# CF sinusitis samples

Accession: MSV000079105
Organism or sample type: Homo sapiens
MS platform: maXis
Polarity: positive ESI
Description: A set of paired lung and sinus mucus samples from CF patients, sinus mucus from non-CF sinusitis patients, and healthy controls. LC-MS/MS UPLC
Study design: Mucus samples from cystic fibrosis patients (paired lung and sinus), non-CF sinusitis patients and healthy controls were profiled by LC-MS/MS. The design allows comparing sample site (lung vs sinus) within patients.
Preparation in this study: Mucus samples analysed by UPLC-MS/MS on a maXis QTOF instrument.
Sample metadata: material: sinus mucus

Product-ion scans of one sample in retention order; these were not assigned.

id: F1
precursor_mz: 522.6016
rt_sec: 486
mz: [181.0855,184.0743,223.0815,235.1544,266.2836,270.3357,294.2829,328.9014,379.2537,408.1711,458.7074,461.2257,520.8268,522.5947]
RelativeIntensity: [69,80,80,69,85,68,73,68,73,69,65,65,65,999]

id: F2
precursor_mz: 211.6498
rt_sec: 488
mz: [112.9917,131.0012,133.9777,149.0141,154.0787,154.1183,163.1208,167.0253,173.1087,174.9834,194.9072,197.0469,209.1192,209.9546]
RelativeIntensity: [674,999,244,861,244,240,357,248,329,248,272,280,264,305]

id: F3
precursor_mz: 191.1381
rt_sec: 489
mz: [98.9735,100.9898,107.0732,112.9891,118.0627,131.0014,131.9627,134.0952,145.0714,149.0122,149.1210,150.1319,151.0943,189.1379]
RelativeIntensity: [448,250,363,264,236,999,254,368,264,537,500,250,264,259]

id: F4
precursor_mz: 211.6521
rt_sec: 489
mz: [96.9944,98.9757,100.9682,100.9900,112.9902,120.0061,131.0008,149.0117,155.0214,167.0227,172.1336,173.9818,178.1542,183.0728]
RelativeIntensity: [129,470,158,144,386,125,999,546,149,144,149,149,146,160]

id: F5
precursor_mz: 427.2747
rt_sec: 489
mz: [98.9761,112.9904,256.1327,280.0850,307.2334,325.2421,326.2472,341.2380,343.2536,344.2612,353.2740,381.2706,382.2743,399.2833]
RelativeIntensity: [195,137,92,107,529,519,170,93,269,105,125,999,103,202]

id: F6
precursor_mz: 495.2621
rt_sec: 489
mz: [156.9702,158.9701,261.1674,324.7028,325.2423,349.2382,361.2411,362.8013,364.2850,365.3009,403.3523,445.7065,449.2582,450.2616]
RelativeIntensity: [154,143,173,187,344,146,157,165,162,328,149,184,999,512]

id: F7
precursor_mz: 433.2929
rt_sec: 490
mz: [107.0094,125.0173,295.1938,300.8813,313.2021,329.2010,332.2231,353.2328,358.2515,365.3058,366.3092,375.3261,385.2590,387.2851]
RelativeIntensity: [417,397,520,417,383,472,459,486,397,999,404,431,465,540]

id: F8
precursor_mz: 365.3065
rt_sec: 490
mz: [98.9828,123.0446,131.0018,145.1104,152.0081,188.9327,195.1323,202.1445,295.1867,312.1985,315.1935,331.2198,333.2214,365.3015]
RelativeIntensity: [616,583,727,480,464,543,488,807,687,543,543,687,471,999]

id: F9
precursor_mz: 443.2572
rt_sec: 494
mz: [159.0667,164.1188,176.9958,276.8966,313.2072,314.7134,315.2123,316.0715,341.2334,359.2564,360.2584,377.2387,393.3980,443.2547]
RelativeIntensity: [344,373,765,378,488,359,679,349,626,511,416,856,335,999]

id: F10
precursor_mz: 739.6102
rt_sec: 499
mz: [184.0752,185.0775,314.7046,381.3014,382.3033,383.3034,599.5072]
RelativeIntensity: [144,36,32,999,283,43,34]

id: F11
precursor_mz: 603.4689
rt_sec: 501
mz: [137.0334,137.0567,247.1190,253.1316,321.2131,321.3048,322.2190,323.2055,339.2227,340.2243,341.2584,357.2358,358.2455,382.2906]
RelativeIntensity: [80,77,82,75,374,106,133,75,999,336,80,268,93,94]

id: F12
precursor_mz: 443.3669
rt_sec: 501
mz: [123.0460,131.0065,176.9922,323.2258,341.2387,342.2378,359.2497,360.2633,377.2599,381.2994,382.3026,415.2813,416.2766,441.3618]
RelativeIntensity: [233,278,221,749,999,298,647,301,278,264,599,321,437,238]

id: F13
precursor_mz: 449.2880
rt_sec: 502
mz: [90.9830,98.9861,137.0753,165.0481,177.1250,207.0550,345.2457,363.2487,364.2432,378.2583,381.2973,382.3060,387.1819,387.2524]
RelativeIntensity: [335,276,266,256,271,285,300,276,261,271,999,280,266,261]

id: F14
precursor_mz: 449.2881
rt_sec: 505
mz: [90.9792,123.0402,123.1131,151.1261,151.1530,199.0074,292.1767,313.1803,321.2192,329.2442,364.2280,381.3033,393.1454,447.3888]
RelativeIntensity: [385,397,331,343,313,331,427,355,319,475,373,999,355,349]

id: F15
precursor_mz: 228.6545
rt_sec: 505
mz: [97.1022,112.9963,131.0039,146.0848,149.0136,150.0222,163.9888]
RelativeIntensity: [255,324,999,182,284,272,318]

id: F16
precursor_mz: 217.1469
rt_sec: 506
mz: [95.0878,97.9927,112.9939,121.1074,130.9999,142.1000,149.0125,163.0319,169.0764,171.9794,187.1397]
RelativeIntensity: [468,133,271,375,999,318,254,237,243,404,283]

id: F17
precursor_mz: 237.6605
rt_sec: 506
mz: [95.0861,100.9942,108.9991,131.0028,149.0112,149.1119,160.9396,165.1658,167.0212,176.1235,180.0959,181.1578,182.1261,193.1441]
RelativeIntensity: [414,304,309,999,847,376,281,266,347,409,295,309,295,290]

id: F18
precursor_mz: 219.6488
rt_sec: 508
mz: [98.9763,112.9923,131.0020,134.9423,149.0160,155.0734,167.0253,196.0397,212.0998,212.9180,218.1185]
RelativeIntensity: [296,717,999,365,420,262,331,455,255,276,386]

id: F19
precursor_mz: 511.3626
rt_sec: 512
mz: [120.0824,180.9811,187.1506,196.0453,282.3210,296.3345,304.2983,304.9166,316.2449,354.9106,373.2739,394.8520,457.1784,511.3667]
RelativeIntensity: [199,224,286,274,220,216,220,195,270,216,249,216,203,999]

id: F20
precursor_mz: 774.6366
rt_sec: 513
mz: [135.0950,184.0750,185.0774,185.0980,353.7567,366.1524,385.2767,413.2688,438.7633,548.8171,719.0726,771.5266,772.6224,774.6267]
RelativeIntensity: [106,999,133,83,78,83,109,106,85,82,88,161,119,111]

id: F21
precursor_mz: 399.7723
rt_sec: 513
mz: [166.0622,230.0582,240.0289,240.9209,261.9302,294.8746,313.2120,322.2437,324.1830,339.2220,348.0527,360.2395,379.2963,397.3314]
RelativeIntensity: [360,325,325,337,447,337,500,331,325,999,378,320,343,511]

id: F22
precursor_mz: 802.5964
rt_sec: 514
mz: [161.1316,184.0753,185.0755,254.1744,277.1914,533.3460,622.7822,628.2524,680.7509,784.5892,784.6547,786.6077,792.6155,802.5870]
RelativeIntensity: [63,999,111,67,61,62,60,96,72,131,62,66,65,90]

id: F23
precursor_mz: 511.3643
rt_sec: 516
mz: [151.0038,220.9286,236.9218,322.2544,343.2095,409.2171,419.2461,425.3645,441.3392,442.3348,445.2781,491.2814,492.5085,511.3625]
RelativeIntensity: [126,136,136,168,145,113,116,170,126,136,123,123,131,999]

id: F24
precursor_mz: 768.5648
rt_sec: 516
mz: [129.0571,164.0110,184.0746,263.1266,362.9264,453.3397,504.3383,568.8253,625.5209,627.5339,707.4841,708.4916,710.5187,768.5735]
RelativeIntensity: [141,287,999,125,139,125,143,130,157,260,296,190,157,468]

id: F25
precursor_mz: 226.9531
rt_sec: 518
mz: [99.0594,101.9504,116.0730,117.0571,170.0768,185.1034,191.9842,210.0959,210.1277,212.1201]
RelativeIntensity: [540,418,999,475,115,295,434,426,508,344]

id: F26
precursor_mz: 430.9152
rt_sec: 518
mz: [138.9880,150.1002,158.9675,161.0280,226.9501,295.1951,300.8838,313.2191,349.2382,389.2681,393.1769,428.3169,429.1780,429.3387]
RelativeIntensity: [422,503,999,577,733,459,385,496,444,444,370,451,385,392]

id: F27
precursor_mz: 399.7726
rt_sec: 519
mz: [91.0571,158.9638,181.0293,240.0228,255.1494,272.1548,295.1974,313.2177,321.2108,322.2080,331.2125,339.2226,357.1457,397.3327]
RelativeIntensity: [287,302,338,318,338,364,302,287,394,328,615,364,343,999]

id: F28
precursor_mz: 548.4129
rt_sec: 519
mz: [107.9668,205.1151,223.0934,247.0730,280.1649,306.8588,371.7720,376.4000,394.4067,462.8170,475.3818,492.3804,494.8389,540.3458]
RelativeIntensity: [372,558,465,380,534,372,387,999,751,403,449,472,434,395]

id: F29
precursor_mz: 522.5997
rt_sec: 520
mz: [109.1071,173.0197,184.0744,240.9209,257.2711,270.3137,319.0897,322.8657,326.8761,348.8515,403.1805,442.5023,494.5821,522.6014]
RelativeIntensity: [29,27,39,25,30,33,31,24,31,34,28,28,29,999]

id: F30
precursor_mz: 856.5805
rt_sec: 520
mz: [125.0039,184.0746,184.1056,185.0753,198.1100,226.9505,270.9840,281.1719,583.8127,633.2057,656.6713,752.7160,854.7213,856.5823]
RelativeIntensity: [103,999,107,122,119,113,102,109,130,105,100,117,231,664]

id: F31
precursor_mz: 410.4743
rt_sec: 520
mz: [162.9379,166.0647,184.0754,187.2269,239.0063,264.2739,304.1664,322.2187,339.2279,362.2670,371.2614,371.7528,389.2327,410.4715]
RelativeIntensity: [123,120,123,116,112,118,101,105,142,112,149,110,110,999]

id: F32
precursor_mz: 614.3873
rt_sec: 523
mz: [126.0535,138.0560,168.0681,186.0782,187.0826,204.0884,205.0940,226.9499,264.2684,366.1382,502.5018,520.5109,520.5906,521.5146]
RelativeIntensity: [320,999,921,647,209,433,349,209,507,277,240,706,240,479]

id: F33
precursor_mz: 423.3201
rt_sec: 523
mz: [95.0889,155.0077,166.0237,174.0763,199.0557,200.0588,240.9274,244.1318,252.1383,264.2674,296.0369,297.2195,372.2710,401.3563]
RelativeIntensity: [255,242,233,224,999,216,224,260,251,238,238,255,260,246]

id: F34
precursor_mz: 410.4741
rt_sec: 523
mz: [96.0910,170.0560,214.2442,237.1178,240.0327,258.0392,264.2729,275.2498,277.1418,331.2227,337.1997,362.2821,371.7720,410.4731]
RelativeIntensity: [139,154,103,145,116,116,118,109,116,101,98,143,128,999]

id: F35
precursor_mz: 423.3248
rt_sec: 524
mz: [119.0878,154.9421,199.0523,201.0735,209.0817,220.9339,222.9061,240.9186,296.2013,317.1445,320.8555,321.2085,325.7975,420.2655]
RelativeIntensity: [357,385,414,507,357,621,999,599,350,385,471,400,400,350]

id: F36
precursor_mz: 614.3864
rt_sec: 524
mz: [99.0436,126.0552,138.0608,168.0674,177.1250,204.0861,226.9505,264.2685,366.1422,385.1834,412.8768,502.4930,520.5169,532.7717]
RelativeIntensity: [323,299,314,835,304,999,314,439,473,362,265,690,420,270]

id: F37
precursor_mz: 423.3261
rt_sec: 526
mz: [135.0788,180.9570,199.0551,222.9077,240.9199,241.0846,244.0261,297.2023,323.2412,326.9012,332.3464,339.2255,343.2538,362.4071]
RelativeIntensity: [401,424,409,447,999,553,431,401,454,500,447,643,431,447]

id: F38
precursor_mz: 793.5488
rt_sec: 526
mz: [146.9834,184.0757,236.1290,352.2959,353.2890,392.9008,439.2094,605.5479,666.4804,725.5589,725.6357,726.5634,733.5180,737.5448]
RelativeIntensity: [110,460,117,140,115,115,117,235,371,999,115,464,123,229]

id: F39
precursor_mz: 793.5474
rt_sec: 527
mz: [184.0770,367.3149,385.1873,453.3566,524.6080,605.5497,606.5443,611.5688,666.4847,667.4780,667.5110,725.5596,726.5650,790.5186]
RelativeIntensity: [539,363,202,231,179,200,179,168,889,218,184,999,568,176]

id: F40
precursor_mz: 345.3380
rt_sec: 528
mz: [140.9588,162.9429,181.9758,184.0722,184.2082,246.0667,264.2771,299.1612,335.1351]
RelativeIntensity: [297,477,144,999,477,405,414,378,369]

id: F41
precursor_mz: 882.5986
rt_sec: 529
mz: [147.1040,184.0730,203.1559,270.9840,283.0050,294.9388,334.8255,582.7745,608.9729,658.7640,735.4581,744.4828,876.4600,879.7029]
RelativeIntensity: [354,999,378,325,302,314,290,279,308,296,372,314,407,436]

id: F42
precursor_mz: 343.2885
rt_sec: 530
mz: [109.0988,125.0017,140.9588,183.0351,184.0711,184.0921,185.0709,264.2653,265.2795,341.2416,341.3538]
RelativeIntensity: [274,373,394,134,999,84,387,668,331,471,253]

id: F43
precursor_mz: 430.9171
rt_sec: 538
mz: [140.9564,158.9663,195.1045,226.9535,227.9530,271.1314,311.3032,313.1944,331.8459,333.1560,359.1863,359.2656,365.2657,429.2852]
RelativeIntensity: [290,468,299,999,285,222,299,251,227,241,323,227,236,217]

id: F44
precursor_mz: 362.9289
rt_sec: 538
mz: [158.9648,159.1621,226.9535,240.0628,264.2642,270.2408,300.8811,300.9711,301.8902,305.1356,321.2905,359.2542,361.2382,361.4228]
RelativeIntensity: [999,312,323,385,573,250,510,177,541,448,416,520,552,302]

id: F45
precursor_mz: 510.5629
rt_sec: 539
mz: [132.9798,158.9663,184.0800,189.1653,217.1936,232.0912,244.1411,282.3291,313.1627,335.2845,416.8250,492.5586,507.3439,510.5675]
RelativeIntensity: [270,213,243,220,232,216,262,273,258,201,220,209,311,999]

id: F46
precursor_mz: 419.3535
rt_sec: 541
mz: [109.1071,158.9638,167.1437,206.9032,222.9063,240.9217,262.9103,315.2052,321.2125,322.2223,330.8823,331.2299,361.2374,419.3499]
RelativeIntensity: [508,347,398,390,517,483,483,440,999,559,364,356,415,500]

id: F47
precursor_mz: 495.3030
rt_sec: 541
mz: [109.1009,220.9361,226.9506,241.0691,267.1156,289.2923,313.2226,336.3640,338.8690,382.3607,382.3957,414.8323,447.3256,495.3021]
RelativeIntensity: [112,209,216,146,107,112,107,130,139,102,151,132,121,999]

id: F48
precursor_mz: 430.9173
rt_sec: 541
mz: [135.0078,158.9648,162.9404,175.0360,213.0109,215.0023,226.9565,256.8913,295.1985,300.8813,311.2972,342.2736,349.2754,428.2632]
RelativeIntensity: [427,999,227,201,201,237,221,170,278,201,324,319,211,206]

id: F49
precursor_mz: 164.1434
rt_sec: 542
mz: [107.0691,115.0568,120.0824,121.0855,122.0928,134.0984,134.9146,135.1037,148.1105,148.1608,149.1188,153.0823,164.1430]
RelativeIntensity: [165,162,446,155,145,753,88,999,459,61,358,152,135]

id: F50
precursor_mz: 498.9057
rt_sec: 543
mz: [158.9654,184.0678,200.9521,226.9539,227.9620,234.1058,275.2003,294.9353,314.9756,344.8485,362.8619,368.8766,371.2541,374.8482]
RelativeIntensity: [815,327,274,999,595,297,309,280,297,333,256,226,244,380]

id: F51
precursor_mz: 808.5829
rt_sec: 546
mz: [146.9761,184.0757,226.9505,336.9300,413.2773,427.2835,606.6423,625.5212,646.8552,742.5721,750.5192,782.5687,806.5780,808.5880]
RelativeIntensity: [156,999,232,156,181,144,149,216,149,205,167,149,286,337]

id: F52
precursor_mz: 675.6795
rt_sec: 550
mz: [123.0380,161.1392,200.9553,236.2407,264.2635,264.2816,264.9375,268.9566,321.3168,336.9359,340.2846,373.2431,472.8338,493.5018]
RelativeIntensity: [513,573,487,478,460,513,539,634,817,999,487,495,504,617]

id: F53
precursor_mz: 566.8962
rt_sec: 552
mz: [104.1076,158.9664,159.9716,184.0732,187.1043,197.0749,226.9515,227.9571,250.2584,322.8657,413.2760,442.7954,502.4427,564.6389]
RelativeIntensity: [268,278,155,224,194,173,999,148,143,161,150,168,150,140]

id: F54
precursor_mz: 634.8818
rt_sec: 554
mz: [108.9533,150.1319,158.9649,200.9550,203.1389,226.9520,276.9264,296.9176,362.9304,382.8356,390.8482,576.3430,611.3474,632.9303]
RelativeIntensity: [180,180,235,187,187,999,184,187,177,180,275,214,177,200]

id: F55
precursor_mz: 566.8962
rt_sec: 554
mz: [104.1074,158.9665,162.9404,184.0813,226.9553,298.9272,327.1064,330.8931,332.0164,378.3783,476.8800,534.3484,564.4384,564.5377]
RelativeIntensity: [374,815,150,150,999,194,237,190,167,190,154,170,160,147]

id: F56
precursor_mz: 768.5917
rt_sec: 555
mz: [164.0065,184.0755,185.0763,226.9526,414.1314,430.9137,563.5458,614.4564,705.4912,709.5347,710.5250,711.1735,725.5475,768.5917]
RelativeIntensity: [288,999,142,546,137,165,167,186,214,235,193,139,151,460]

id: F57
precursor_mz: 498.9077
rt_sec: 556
mz: [137.0567,148.0034,158.9650,213.0487,226.9517,278.9005,295.0891,300.8894,312.3251,322.8764,423.8307,461.0291,497.2546,497.3878]
RelativeIntensity: [262,246,999,251,686,324,268,374,218,279,262,234,246,296]

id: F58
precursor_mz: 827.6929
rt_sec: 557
mz: [184.0752,222.0215,226.9520,237.1485,366.1562,425.3422,426.3474,672.7519,730.2590,765.5581,769.4672,824.6346,825.6636,827.6868]
RelativeIntensity: [999,112,154,120,105,399,221,108,122,108,108,136,161,120]

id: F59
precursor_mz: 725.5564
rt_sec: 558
mz: [151.1554,158.9648,175.1466,184.0753,226.9528,337.2779,361.2786,375.1873,438.3132,542.4854,543.4946,666.4894,667.4899,725.5620]
RelativeIntensity: [259,259,229,465,701,435,881,248,359,705,461,999,347,671]

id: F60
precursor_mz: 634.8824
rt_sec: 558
mz: [194.0940,226.9534,227.9620,253.2108,272.9697,294.9379,329.2371,342.9072,357.2277,362.9254,501.2835,505.3645,529.4464,576.3544]
RelativeIntensity: [120,999,122,178,143,138,138,143,127,140,135,133,145,127]

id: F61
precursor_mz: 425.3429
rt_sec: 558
mz: [174.9834,222.9134,224.9193,240.9202,243.9173,262.9006,264.8889,265.0963,308.3353,309.2796,325.1368,361.8580,367.3378,386.1853]
RelativeIntensity: [311,999,557,704,344,377,319,459,524,311,377,385,319,360]

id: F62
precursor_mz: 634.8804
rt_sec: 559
mz: [158.9665,164.0754,184.0759,226.9517,294.9460,296.1499,339.1438,366.8573,376.2096,395.2317,428.3538,432.3503,461.3496,488.8142]
RelativeIntensity: [275,128,160,999,126,156,131,135,128,142,158,142,140,163]

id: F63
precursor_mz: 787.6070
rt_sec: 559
mz: [98.9901,184.0760,226.9513,381.3098,446.8922,447.9052,498.8977,605.5475,709.2971,710.2621,724.2264,783.5695,784.5922,787.5984]
RelativeIntensity: [286,833,381,381,350,240,254,999,236,215,219,484,335,858]

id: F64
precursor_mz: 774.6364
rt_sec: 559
mz: [164.0129,184.0739,185.0757,186.0821,226.9543,362.9369,390.2896,489.2411,504.3315,635.5466,637.7863,729.4965,772.4448,772.6780]
RelativeIntensity: [52,999,108,67,197,157,59,55,60,106,53,78,54,53]

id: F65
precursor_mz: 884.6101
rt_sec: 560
mz: [131.0817,135.0071,184.0721,185.0790,389.1778,428.8853,472.9058,540.9058,542.3323,610.9144,615.4681,770.4391,810.6127,884.6108]
RelativeIntensity: [70,68,61,63,82,73,60,65,83,62,59,60,70,999]

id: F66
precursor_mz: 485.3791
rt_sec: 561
mz: [116.0513,140.1076,172.0824,173.0878,186.1174,194.9406,268.3002,309.2640,317.1729,326.2886,327.2921,328.2845,382.3673,415.3270]
RelativeIntensity: [150,180,388,158,183,165,363,203,158,999,188,388,215,153]

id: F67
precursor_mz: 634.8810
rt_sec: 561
mz: [158.9652,226.9525,251.2069,265.9622,266.2966,269.1263,277.0523,282.2809,313.2155,329.1577,362.9252,370.8324,387.1976,526.8348]
RelativeIntensity: [179,999,135,132,139,128,116,130,114,123,167,112,123,116]

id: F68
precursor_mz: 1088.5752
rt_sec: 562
mz: [461.2043,610.9135,751.7935,840.9107,880.8727,884.6129,885.6171,886.2264,886.6451,906.5931,906.6191,954.6241,974.5918,1042.5714]
RelativeIntensity: [221,251,241,335,246,787,999,315,344,271,280,261,217,271]

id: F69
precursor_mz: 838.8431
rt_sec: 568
mz: [184.0729,185.0763,206.1453,208.0034,208.9954,226.9539,294.9432,362.9317,430.9119,498.9098,694.2924,768.5984,772.5385,836.6760]
RelativeIntensity: [742,344,382,355,339,999,644,382,944,600,502,753,524,464]

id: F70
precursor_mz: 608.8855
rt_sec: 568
mz: [135.0058,200.9530,200.9832,201.9606,249.1419,265.9639,270.9840,276.9596,294.9422,336.9284,366.9297,407.8494,439.9104,510.5811]
RelativeIntensity: [230,999,204,248,208,372,200,197,244,314,197,222,233,200]

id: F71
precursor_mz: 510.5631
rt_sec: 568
mz: [97.0650,99.0297,135.0029,233.1597,235.0568,245.1559,261.2543,282.3143,338.8690,348.9073,352.3275,427.2465,457.2338,510.5621]
RelativeIntensity: [220,196,217,168,175,171,192,175,182,171,241,192,189,999]

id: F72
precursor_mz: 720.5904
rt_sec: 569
mz: [119.0900,135.0001,184.0744,185.0771,197.9699,226.9551,235.0934,264.2739,323.1840,378.9328,379.9129,381.3068,442.3013,490.8272]
RelativeIntensity: [85,94,999,124,79,111,86,83,83,86,81,86,82,78]

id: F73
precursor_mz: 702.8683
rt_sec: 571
mz: [158.9667,184.0742,185.0752,186.0849,226.9535,294.9427,340.2919,340.8723,362.9326,434.8907,505.4227,518.8257,533.4058,571.6863]
RelativeIntensity: [128,999,158,89,562,195,92,83,121,98,108,109,86,86]

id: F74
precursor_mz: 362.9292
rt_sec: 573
mz: [90.9792,123.1197,158.9671,158.9914,226.9569,232.0548,240.0567,282.8730,288.2777,295.1165,300.8882,301.8695]
RelativeIntensity: [314,239,999,107,239,289,264,239,201,389,327,383]

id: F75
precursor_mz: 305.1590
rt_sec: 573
mz: [173.1140,219.0218,274.1514,305.1573]
RelativeIntensity: [347,363,380,999]

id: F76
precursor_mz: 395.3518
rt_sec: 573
mz: [121.0592,158.9613,329.2516,375.2567,393.2098]
RelativeIntensity: [96,244,259,215,999]

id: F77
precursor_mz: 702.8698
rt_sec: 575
mz: [158.9634,184.0732,185.0790,226.9528,294.9379,297.9885,305.1216,339.3014,340.2993,362.9293,390.8521,401.1989,430.9196,563.5356]
RelativeIntensity: [153,999,71,589,124,71,63,96,69,180,64,60,64,68]

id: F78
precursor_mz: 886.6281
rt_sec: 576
mz: [90.9754,158.9651,226.9517,336.9337,362.9340,404.3266,443.2101,472.9160,502.9247,530.8761,720.8135,746.7816,751.6025,886.6319]
RelativeIntensity: [164,193,200,190,160,183,170,203,226,220,197,177,275,999]

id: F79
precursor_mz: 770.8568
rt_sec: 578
mz: [146.9839,164.0091,169.0971,184.0737,185.0762,226.9530,362.9290,414.2853,430.9146,563.5430,565.5785,631.5657,709.5057,768.5923]
RelativeIntensity: [428,285,199,999,298,846,258,153,194,199,150,209,308,229]

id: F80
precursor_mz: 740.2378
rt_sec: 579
mz: [164.0107,165.0277,184.0762,185.0817,226.9505,336.9222,683.5012,689.6749,699.2122,700.2166,701.2039,702.2082,702.2451,738.5392]
RelativeIntensity: [312,202,584,199,259,322,578,232,933,548,999,285,302,398]

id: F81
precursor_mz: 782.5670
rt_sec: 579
mz: [146.9822,177.1594,184.0742,200.9465,226.9529,389.3034,422.3775,425.3440,536.8586,570.3642,599.5096,723.4950,724.5085,782.5603]
RelativeIntensity: [510,376,999,537,607,494,365,650,338,403,430,741,483,935]

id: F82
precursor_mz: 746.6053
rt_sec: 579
mz: [146.9785,184.0742,185.0790,270.9940,472.9072,477.2887,482.3500,599.8674,601.5307,605.5551,606.5588,609.5477,685.5260,746.6132]
RelativeIntensity: [77,999,214,80,102,79,119,79,81,195,117,85,94,140]

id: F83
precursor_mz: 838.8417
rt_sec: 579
mz: [158.9680,184.0757,200.9521,226.9547,294.9400,362.9305,430.9152,436.8560,498.9059,718.7898,768.6035,778.6032,835.6813,836.6736]
RelativeIntensity: [243,364,270,874,380,423,999,266,494,286,376,262,443,298]

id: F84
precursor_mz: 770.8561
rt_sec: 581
mz: [120.9695,159.9741,184.0762,226.9520,362.9299,364.9348,413.2651,430.9150,484.8928,563.5309,631.5541,709.5217,710.5131,768.5930]
RelativeIntensity: [137,131,999,397,207,156,134,236,129,131,151,134,204,217]

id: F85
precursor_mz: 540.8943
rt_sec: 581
mz: [135.0048,143.0648,199.9631,200.9533,201.9606,227.9530,263.1266,270.9840,283.2715,293.1777,394.3854,502.4992,538.5888,539.3431]
RelativeIntensity: [612,282,293,999,330,282,424,335,303,293,288,324,356,324]

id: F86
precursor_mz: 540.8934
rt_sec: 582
mz: [132.9890,135.0071,158.9688,191.0615,197.9739,200.9532,226.9491,230.9284,264.2771,327.2288,398.2961,503.4827,538.2891,538.5941]
RelativeIntensity: [225,273,166,166,190,999,207,169,207,159,152,173,239,156]

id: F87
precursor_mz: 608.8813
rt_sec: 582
mz: [177.1303,184.0759,200.9538,201.9644,226.9505,246.1198,268.9487,270.9830,299.0683,336.9286,380.8289,461.3026,475.2516,605.7897]
RelativeIntensity: [136,107,999,111,185,107,122,122,107,294,115,120,118,109]

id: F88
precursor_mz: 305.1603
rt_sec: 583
mz: [91.0547,92.0587,212.2392,213.2428,265.0477,290.1800,305.1582]
RelativeIntensity: [999,457,779,423,330,330,889]

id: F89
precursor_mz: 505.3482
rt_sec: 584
mz: [162.9404,247.1480,256.0563,262.2524,264.2725,301.1714,322.8670,371.1429,385.3045,408.9072,420.8532,421.8418,437.2388,437.3642]
RelativeIntensity: [314,371,457,328,321,321,385,364,342,542,400,342,328,999]

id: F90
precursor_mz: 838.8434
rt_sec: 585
mz: [184.0739,226.9519,294.9404,362.9263,363.9445,430.9182,431.9251,498.8967,557.4998,566.8979,569.0056,768.5908,835.7123,836.6415]
RelativeIntensity: [999,570,317,516,257,833,199,314,181,245,184,353,211,338]

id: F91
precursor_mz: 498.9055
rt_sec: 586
mz: [90.9754,109.1030,156.9453,158.9640,159.9640,172.1107,226.9509,228.9577,249.9373,251.1565,322.8805,361.3017,390.8403,441.2096]
RelativeIntensity: [278,147,169,999,128,128,892,138,119,133,126,124,126,136]
